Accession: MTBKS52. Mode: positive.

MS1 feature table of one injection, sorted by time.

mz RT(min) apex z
146.979 17.96 3.4e1 -
171.993 17.97 6.3e1 -
156.966 17.97 4.8e1 -
153.982 17.97 1.9e1 -
109.024 17.97 1.5e1 -
127.459 17.97 1.4e1 -
112.022 17.98 3.1e1 -
304.876 17.98 3.0e1 -
223.901 17.98 1.8e1 -
139.968 18.00 5.1e1 -
200.994 18.00 1.7e1 -
127.967 18.00 1.4e1 -
117.941 18.00 3.1e1 -
309.826 18.00 2.7e1 -
133.972 18.00 1.7e1 -
363.768 18.01 2.6e1 -
129.960 18.01 2.2e1 -
172.953 18.01 2.0e1 -
144.988 18.02 3.4e1 -
236.939 18.02 1.8e1 -
114.971 18.03 6.9e1 -
110.525 18.03 2.1e1 -
234.940 18.04 8.3e1 -
102.015 18.04 1.8e1 -
136.463 18.05 1.4e1 -
385.799 18.05 3.1e1 -
131.972 18.05 2.1e1 -
213.882 18.05 1.4e1 -
193.915 18.07 7.4e1 -
293.834 18.07 4.1e1 -
408.761 18.07 3.5e1 -
386.809 18.07 2.2e1 -
137.981 18.07 1.9e1 -
165.447 18.08 3.1e1 -
223.906 18.08 1.9e1 -
185.917 18.09 1.9e1 -
147.971 18.10 4.4e1 -
414.722 18.10 4.2e1 -
304.876 18.10 2.7e1 -
310.828 18.11 4.9e1 -
415.716 18.12 2.0e1 -
139.967 18.13 7.3e1 -
184.984 18.13 1.8e1 -
142.963 18.14 7.2e1 -
193.919 18.14 6.6e1 -
263.853 18.14 3.6e1 -
115.970 18.15 3.9e1 1
100.514 18.15 1.9e1 -
111.974 18.16 6.9e1 -
363.775 18.16 3.8e1 -
338.826 18.16 3.3e1 -
147.967 18.16 2.4e1 -
156.966 18.16 2.2e1 -
287.877 18.17 7.2e1 -
408.759 18.17 3.6e1 -
244.865 18.17 2.2e1 -
171.990 18.17 1.9e1 -
186.956 18.19 6.6e1 -
338.827 18.19 3.3e1 -
112.021 18.19 1.5e1 -
218.859 18.20 1.5e1 -
159.966 18.21 5.9e1 -
158.007 18.23 1.5e1 -
509.687 18.23 1.5e1 -
304.875 18.24 2.2e1 -
408.767 18.26 3.9e1 -
100.510 18.27 1.7e1 -
143.962 18.29 5.8e1 -
256.885 18.29 1.8e1 -
149.951 18.32 1.5e1 -
408.757 18.32 2.8e1 -
102.015 18.32 1.5e1 -
145.934 18.33 3.7e1 -
234.936 18.34 2.1e1 -
310.830 18.34 2.1e1 -
165.451 18.35 1.4e1 -
128.955 18.37 6.7e1 -
117.941 18.38 3.2e1 -
193.917 18.39 4.8e1 -
111.975 18.39 4.2e1 -
114.971 18.39 3.6e1 -
112.965 18.39 2.3e1 -
111.024 18.39 1.5e1 -
146.937 18.39 1.5e1 -
130.971 18.44 6.9e1 -
408.766 18.44 2.2e1 -
159.966 18.46 3.5e1 -
112.962 18.47 2.5e1 -
241.880 18.48 1.4e1 -
117.937 18.49 3.4e1 -
263.855 18.51 2.6e1 -
158.005 18.51 1.8e1 -
414.724 18.51 1.6e1 -
310.836 18.52 1.5e1 -
112.964 18.53 1.9e1 -
128.953 18.54 5.6e1 -
135.946 18.54 2.0e1 -
186.956 18.56 3.8e1 -
139.969 18.56 3.0e1 -
114.971 18.60 2.0e1 -
